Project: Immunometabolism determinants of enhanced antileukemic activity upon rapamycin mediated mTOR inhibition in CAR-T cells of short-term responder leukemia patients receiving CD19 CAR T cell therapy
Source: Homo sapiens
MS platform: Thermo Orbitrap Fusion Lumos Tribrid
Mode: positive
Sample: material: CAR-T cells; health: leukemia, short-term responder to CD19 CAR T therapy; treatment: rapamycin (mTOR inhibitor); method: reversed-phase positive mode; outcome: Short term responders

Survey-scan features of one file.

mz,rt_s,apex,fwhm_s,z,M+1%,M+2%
123.0804,612,6.8e5,12,-,-,-
402.2334,612,4.8e5,5,1,17,-
125.9862,612,7.0e5,4,-,-,-
113.9637,614,1.6e6,15,-,-,-
149.0233,614,3.6e5,22,-,-,-
416.2126,615,4.6e5,5,1,24,-
123.0997,615,3.9e5,15,-,-,-
264.1958,615,1.3e6,4,1,18,-
125.9862,615,7.3e5,9,-,-,-
492.3011,615,2.9e5,6,-,-,-
415.2538,617,5.1e5,5,1,22,-
215.1254,618,1.1e6,9,1,8,-
259.1160,618,4.3e5,5,-,-,-
118.0862,619,1.2e6,16,-,-,-
446.2596,619,4.4e5,5,1,17,-
193.1435,619,2.9e5,8,-,-,-
111.0202,621,5.7e5,8,-,-,-
123.0804,622,8.3e5,8,-,-,-
459.2800,623,3.3e5,5,1,39,-
125.9862,625,6.6e5,4,-,-,-
167.0128,625,5.6e5,202,-,-,-
490.2857,626,4.3e5,6,1,25,-
520.3326,629,2.1e6,5,1,24,6
504.2651,629,3.9e5,5,1,26,-
170.1175,629,2.9e5,5,-,-,-
113.9637,631,1.5e6,11,-,-,-
240.1807,631,3.7e5,4,-,-,-
952.5197,632,3.8e5,6,-,-,-
857.1688,632,3.4e5,4,2,75,-
534.3120,632,3.3e5,6,1,36,-
714.6425,633,5.0e5,2,-,-,-
714.7264,633,4.5e5,2,-,-,-
779.5186,633,4.3e5,4,-,-,-
857.3689,633,3.7e5,5,-,-,-
857.2694,633,3.2e5,2,2,62,-
857.5695,633,3.1e5,7,-,-,-
779.7915,633,3.0e5,4,-,-,-
779.3366,633,2.9e5,2,-,-,-
779.6096,633,5.1e5,4,-,-,-
952.6314,633,3.7e5,4,-,-,-
779.7011,633,3.4e5,4,-,-,-
714.8102,633,3.4e5,4,-,-,-
857.4692,633,3.3e5,6,-,-,-
278.2115,634,9.4e5,5,1,21,-
130.9664,634,3.9e5,93,-,-,-
564.3588,635,1.7e6,5,1,28,-
548.2914,635,4.0e5,4,1,22,-
118.0862,636,1.1e6,4,-,-,-
123.0804,636,9.3e5,13,-,-,-
578.3381,637,3.4e5,5,1,27,-
450.2698,638,3.9e5,6,-,-,-
118.0862,638,1.2e6,3,-,-,-
608.3854,639,1.6e6,4,1,32,-
125.9862,639,6.7e5,118,-,-,-
306.1913,640,6.3e5,38,-,-,-
118.0862,640,1.1e6,5,-,-,-
123.0403,640,4.0e5,116,-,-,-
592.3177,640,2.8e5,5,-,-,-
283.1154,641,5.0e5,41,1,15,-
284.2069,641,3.8e5,4,-,-,-
123.0804,642,1.1e6,6,-,-,-
622.3645,642,2.8e5,6,1,26,-
652.4113,643,1.2e6,5,1,35,7
113.9636,645,1.4e6,9,-,-,-
118.0862,645,1.0e6,2,-,-,-
123.0804,646,1.3e6,6,-,-,-
294.1913,646,5.9e5,32,-,-,-
111.0804,646,5.3e5,17,-,-,-
450.2696,646,4.9e5,5,1,20,-
357.2356,648,7.0e5,5,2,45,-
696.4370,648,5.2e5,4,1,36,-
237.1484,648,1.2e6,5,1,16,-
348.7223,648,4.0e5,4,2,46,-
370.7353,651,4.3e5,4,2,41,-
113.9637,652,1.3e6,8,-,-,-
379.2488,652,8.2e5,4,2,38,-
740.4626,652,2.8e5,5,1,46,-
292.2274,652,8.0e5,4,1,20,-
123.0804,654,1.5e6,10,-,-,-
169.9773,654,9.6e5,208,-,-,-
401.2619,655,8.1e5,5,2,41,-
199.9879,655,5.6e5,189,-,-,-
392.7487,655,4.8e5,4,2,31,-
245.1384,657,6.3e5,6,-,-,-
218.1388,657,5.3e5,7,-,-,-
285.1312,657,7.3e5,15,1,14,-
273.1674,658,1.3e6,8,1,12,-
287.1473,658,2.9e5,14,-,-,-
251.1854,658,1.1e6,7,-,-,-
271.1154,658,9.5e5,32,1,13,-
423.2752,658,6.7e5,4,2,38,-
118.0862,659,1.1e6,118,-,-,-
217.1063,660,2.9e5,7,-,-,-
123.0804,660,1.4e6,4,-,-,-
218.2116,660,7.3e5,5,-,-,-
445.2880,661,4.9e5,6,2,39,-
274.2013,662,3.9e5,27,-,-,-
300.1807,662,3.1e5,24,-,-,-
223.0945,663,3.5e5,7,-,-,-
352.2329,664,1.2e6,28,1,17,-
467.3010,664,5.6e5,4,2,32,-
201.1121,664,5.3e5,6,-,-,-
322.1861,664,5.2e5,6,-,-,-
324.2017,664,3.9e5,16,-,-,-
299.1103,664,1.8e6,4,1,14,-
109.1012,664,1.5e6,6,1,12,-
294.1550,664,1.2e6,4,-,-,-
277.1281,664,4.9e5,4,-,-,-
127.1117,664,2.9e5,10,-,-,-
321.1310,665,4.8e5,9,-,-,-
299.1486,665,4.5e5,13,-,-,-
489.3140,666,2.9e5,4,2,53,-
144.1747,667,3.4e5,3,-,-,-
186.2217,667,1.3e6,4,1,15,-
392.2279,668,5.8e5,7,1,23,-
345.1520,668,4.9e5,28,-,-,-
434.2747,670,7.8e5,5,1,26,-
306.2429,670,5.7e5,4,-,-,-
279.1204,670,5.0e5,21,-,-,-
274.1649,671,9.3e5,15,1,14,-
219.1381,671,3.8e5,6,-,-,-
195.1015,671,2.9e5,41,-,-,-
257.1379,672,3.8e5,24,-,-,-
123.0804,673,1.6e6,4,-,-,-
359.1678,673,2.9e5,28,-,-,-
123.0804,676,1.7e6,3,-,-,-
277.1431,676,3.0e5,7,-,-,-
163.1329,678,1.5e6,4,1,7,-
290.1964,678,6.8e5,14,-,-,-
185.1151,678,6.6e5,5,-,-,-
229.1436,678,5.5e5,9,-,-,-
262.1649,678,5.3e5,17,-,-,-
244.1544,678,4.0e5,20,-,-,-
228.1596,679,3.8e5,5,-,-,-
434.2747,680,5.1e5,6,1,26,-
246.1701,681,3.9e5,12,-,-,-
186.1490,681,2.9e5,6,-,-,-
345.1891,683,3.0e5,47,-,-,-
246.1337,684,6.0e5,6,-,-,-
229.1072,684,3.7e5,8,-,-,-
332.1704,684,2.9e5,10,-,-,-
198.1489,685,9.4e5,4,-,-,-
216.1595,685,5.1e5,4,-,-,-
238.1416,685,2.9e5,4,-,-,-
242.1752,686,1.5e6,5,1,13,-
387.1990,686,8.7e5,29,1,21,-
282.1678,686,3.9e5,6,-,-,-
320.2586,686,3.4e5,4,-,-,-
139.0179,686,3.0e5,148,-,-,-
309.2274,687,1.0e6,6,1,15,-
142.1227,688,2.9e5,6,-,-,-
355.0634,688,1.1e6,6,1,26,-
331.2091,688,7.4e5,7,-,-,-
260.1856,689,3.2e5,8,-,-,-
285.2062,691,3.2e5,15,-,-,-
183.0782,691,3.1e5,3,-,-,-
272.1756,691,2.9e5,52,-,-,-
152.0165,692,1.3e6,5,-,-,-
329.1942,692,2.8e5,11,-,-,-
215.1278,694,7.2e5,5,-,-,-
237.1103,694,4.1e5,9,-,-,-
233.0786,694,4.1e5,5,-,-,-
149.0597,694,2.9e5,6,-,-,-
318.2276,695,4.5e5,18,-,-,-
144.1383,696,1.5e6,6,-,-,-
171.1492,697,4.8e5,10,-,-,-
244.1908,699,4.9e5,22,-,-,-
295.1527,700,1.4e6,15,1,20,-
335.1467,700,6.8e5,7,-,-,-
332.2252,700,2.8e5,33,-,-,-
385.1468,701,8.1e5,5,-,-,-
348.2380,701,4.2e5,18,-,-,-
334.2741,701,3.5e5,4,-,-,-
380.1914,701,5.2e5,5,-,-,-
270.1600,703,3.5e5,47,-,-,-
260.1857,703,2.8e5,8,-,-,-
311.1651,704,1.0e6,58,-,-,-
271.1724,704,1.8e6,60,-,-,-
327.1599,704,5.6e5,54,-,-,-
256.1544,704,4.4e5,10,-,-,-
217.9568,704,3.7e5,4,-,-,-
242.1752,706,6.6e5,4,-,-,-
264.1571,706,2.9e5,4,-,-,-
283.1904,707,1.7e6,16,1,20,-
323.1835,708,1.4e6,33,1,17,-
184.1697,709,5.9e5,4,-,-,-
256.1907,709,1.5e6,6,-,-,-
252.1571,709,1.3e6,5,-,-,-
262.2377,709,6.7e5,4,-,-,-
166.1591,709,3.7e5,3,-,-,-
296.1836,710,3.9e5,6,-,-,-
309.1495,711,5.6e5,54,-,-,-
253.1618,711,7.6e5,49,-,-,-
251.1462,711,5.0e5,52,-,-,-
183.1381,712,3.3e5,8,-,-,-
165.1274,712,2.8e5,47,-,-,-
222.1468,713,8.2e5,6,-,-,-
384.2954,715,8.7e5,5,-,-,-
258.1700,715,6.6e5,6,-,-,-
367.2687,715,6.5e5,6,-,-,-
389.2510,715,4.5e5,6,-,-,-
353.1451,715,3.8e5,4,-,-,-
318.2792,715,3.7e5,17,-,-,-
293.1961,715,2.9e5,5,-,-,-
286.2014,715,2.9e5,10,-,-,-
277.1066,716,5.0e5,5,-,-,-
136.0216,717,4.5e5,14,-,-,-
365.1571,717,3.4e5,95,-,-,-
216.1958,718,7.7e5,5,-,-,-
330.1911,718,3.0e5,56,-,-,-
315.1794,719,3.5e5,14,-,-,-
334.2224,719,6.0e5,24,-,-,-
395.1677,719,3.0e5,66,-,-,-
314.1963,720,3.0e5,9,-,-,-
363.1781,720,4.0e5,73,-,-,-
229.1436,721,8.8e5,5,-,-,-
316.2119,722,7.8e5,21,-,-,-
387.2360,722,2.9e5,5,-,-,-
263.1642,722,9.5e5,20,-,-,-
382.2799,722,3.9e5,7,-,-,-
321.1675,723,1.5e6,22,1,15,-
281.1745,724,1.1e6,40,-,-,-
258.2064,724,5.4e5,24,-,-,-
272.1857,724,3.8e5,8,-,-,-
256.1544,724,2.9e5,13,-,-,-
311.2695,729,1.5e6,5,1,20,-
334.1860,729,1.2e6,15,-,-,-
149.1325,729,3.0e5,17,-,-,-
241.1800,729,5.1e5,13,-,-,-
213.1485,730,1.0e6,11,-,-,-
471.1834,730,8.2e5,4,-,-,-
466.2281,730,4.9e5,4,-,-,-
257.0573,731,8.2e5,4,-,-,-
230.1752,731,8.0e5,7,-,-,-
408.2228,731,7.6e5,15,-,-,-
274.0840,731,5.2e5,3,-,-,-
318.2793,731,3.3e5,3,-,-,-
279.0393,731,3.9e5,3,-,-,-
345.1310,731,3.1e5,17,-,-,-
180.1748,732,7.2e5,4,-,-,-
163.1481,732,4.3e5,8,-,-,-
198.1853,733,1.2e6,4,-,-,-
270.1853,733,1.0e6,4,-,-,-
299.1853,733,5.4e5,27,-,-,-
339.1415,733,5.1e5,48,-,-,-
413.1784,733,4.8e5,22,-,-,-
482.2595,735,3.9e5,11,-,-,-
253.1050,736,4.9e5,5,-,-,-
227.1644,736,4.2e5,8,-,-,-
214.2529,736,1.4e6,10,-,-,-
277.1423,736,2.9e5,52,-,-,-
318.2793,737,4.4e5,3,-,-,-
415.2322,738,3.4e5,28,-,-,-
179.1432,739,5.7e5,9,-,-,-
300.1807,739,4.3e5,10,-,-,-
232.1908,739,3.8e5,4,-,-,-
442.3374,740,1.6e6,6,1,23,-
200.2373,740,1.3e6,4,-,-,-
215.1641,740,4.3e5,6,-,-,-
425.3110,740,4.0e5,6,-,-,-
236.1623,740,1.8e6,6,1,18,-
197.1536,740,9.1e5,8,-,-,-
230.2480,742,1.7e6,4,-,-,-
327.1416,742,1.1e6,13,-,-,-
284.9612,742,8.7e5,4,-,-,-
350.2172,742,7.6e5,11,-,-,-
286.9584,742,7.4e5,5,-,-,-
301.2851,742,3.8e5,3,-,-,-
322.1861,742,1.2e6,8,-,-,-
470.2593,743,4.1e5,12,-,-,-
401.1782,743,1.2e6,16,1,20,-
445.2411,743,3.6e5,36,-,-,-
153.1274,744,2.9e5,66,-,-,-
297.1859,745,8.5e5,61,-,-,-
475.2147,745,7.0e5,10,-,-,-
268.1907,745,4.1e5,4,-,-,-
373.2202,745,3.2e5,6,-,-,-
304.2121,745,3.1e5,30,-,-,-
346.3103,745,3.1e5,13,-,-,-
272.2585,746,1.0e6,4,-,-,-
243.1592,746,7.5e5,5,-,-,-
238.1803,746,3.8e5,3,-,-,-
191.1643,746,3.3e5,2,-,-,-
254.2479,746,3.2e5,3,-,-,-
278.1730,746,2.9e5,2,-,-,-
256.1908,747,5.2e5,4,-,-,-
228.1961,747,3.2e5,4,-,-,-
226.1804,748,9.3e5,5,-,-,-
200.2373,748,8.9e5,4,-,-,-
302.1965,748,8.5e5,9,-,-,-
440.3219,748,4.4e5,6,-,-,-
370.1917,748,3.3e5,57,-,-,-
288.2535,748,3.0e5,8,-,-,-
344.2067,748,9.2e5,5,-,-,-
225.1851,748,4.1e5,27,-,-,-
330.2275,748,3.2e5,38,-,-,-
351.2148,749,1.2e6,27,-,-,-
293.1367,749,5.2e5,71,-,-,-
102.0338,749,4.9e5,158,-,-,-
167.1430,749,4.7e5,6,-,-,-
335.1836,749,4.4e5,80,-,-,-
349.1623,749,4.1e5,15,-,-,-
392.2643,749,3.9e5,21,-,-,-
518.2644,749,2.9e5,34,-,-,-
311.2218,750,1.5e6,19,1,24,-
529.2620,750,5.0e5,158,-,-,-
386.1866,750,4.3e5,17,-,-,-
185.1537,750,3.3e5,6,-,-,-
118.1226,750,2.8e5,133,-,-,-
261.1098,751,5.9e5,6,-,-,-
163.0753,752,4.0e5,21,-,-,-
288.2172,752,3.7e5,18,-,-,-
214.2529,752,1.3e6,4,-,-,-
552.2654,752,6.1e5,4,1,45,-
557.2203,752,5.9e5,4,-,-,-
271.1904,752,5.6e5,11,-,-,-
401.1576,752,2.9e5,13,-,-,-
293.1735,753,7.2e5,38,-,-,-
467.2253,753,4.0e5,50,-,-,-
426.2180,753,2.9e5,3,-,-,-
258.2064,755,4.8e5,5,-,-,-
240.1960,755,4.5e5,4,-,-,-
313.1808,755,5.2e5,47,-,-,-
230.2480,756,7.9e5,5,-,-,-
365.1940,756,6.6e5,142,-,-,-
258.1964,756,6.4e5,49,-,-,-
151.1481,757,3.7e5,10,-,-,-
409.1835,757,2.9e5,65,-,-,-
444.2282,757,4.1e5,53,-,-,-
199.1693,758,1.2e6,65,-,-,-
297.1695,758,9.2e5,14,-,-,-
263.1641,758,8.1e5,7,-,-,-
393.1888,758,2.8e5,63,-,-,-
343.2111,759,2.9e5,56,-,-,-
274.2014,760,3.5e5,6,-,-,-
219.0952,760,3.3e5,3,-,-,-
315.1798,760,2.8e5,24,-,-,-
203.1794,760,2.8e5,18,-,-,-
181.1588,761,3.9e5,72,-,-,-
239.2007,762,6.4e5,14,-,-,-
575.3036,762,5.3e5,57,-,-,-
533.2567,762,5.3e5,41,-,-,-
192.1383,762,5.3e5,4,-,-,-
257.1383,762,3.5e5,12,-,-,-
587.3037,762,3.3e5,57,-,-,-
483.3527,762,3.1e5,4,-,-,-
500.3794,762,1.6e6,6,1,35,-
291.1958,762,9.6e5,11,-,-,-
227.1644,762,3.1e5,23,-,-,-
475.2515,762,2.9e5,21,-,-,-
295.1702,763,1.2e6,55,-,-,-
344.2431,763,8.3e5,9,-,-,-
327.2166,764,5.4e5,38,-,-,-
362.1810,764,3.5e5,4,-,-,-
183.1744,764,3.7e5,56,-,-,-
229.1800,766,4.0e5,6,-,-,-
429.2478,766,4.0e5,7,-,-,-
211.1693,766,1.2e6,6,-,-,-
193.1587,766,1.0e6,5,-,-,-
451.2306,766,5.8e5,8,-,-,-
300.1807,766,3.1e5,32,-,-,-
165.1638,766,2.8e5,11,-,-,-
301.0756,767,1.9e6,4,-,-,-
349.1988,767,1.3e6,38,1,24,-
175.1482,767,9.0e5,5,-,-,-
302.2328,767,8.3e5,15,-,-,-
293.1092,767,6.5e5,4,-,-,-
411.2367,767,4.9e5,56,-,-,-
305.1736,767,4.1e5,32,-,-,-
330.2275,767,3.5e5,5,-,-,-
629.3510,767,2.9e5,9,-,-,-
395.2422,767,2.8e5,8,-,-,-
191.1431,767,4.2e5,7,-,-,-
591.2985,767,4.0e5,56,-,-,-
387.3219,767,3.5e5,3,-,-,-
502.2692,768,3.0e5,44,-,-,-
422.2750,768,2.8e5,10,-,-,-
251.2006,769,1.5e6,9,1,19,-
257.1747,769,1.2e6,6,-,-,-
291.1584,769,2.9e5,19,-,-,-
203.1430,769,2.8e5,18,-,-,-
302.3056,769,1.2e6,4,-,-,-
169.1223,769,3.7e5,95,-,-,-
527.2832,769,2.8e5,37,-,-,-
343.1878,770,7.2e5,4,-,-,-
402.2487,770,3.2e5,53,-,-,-
273.1880,771,8.9e5,60,-,-,-
498.3636,771,4.4e5,6,-,-,-
258.2792,771,3.6e5,3,-,-,-
633.3454,771,3.4e5,12,-,-,-
643.2570,771,2.9e5,2,-,-,-
316.1755,771,3.7e5,59,-,-,-
386.1867,771,2.9e5,12,-,-,-
262.1778,772,1.6e6,4,-,-,-
223.1695,772,1.0e6,7,-,-,-
318.3004,772,3.5e5,3,-,-,-
300.2172,773,4.2e5,26,-,-,-
248.0590,773,3.9e5,4,-,-,-
471.2578,773,3.3e5,27,-,-,-
330.1910,773,3.1e5,9,-,-,-
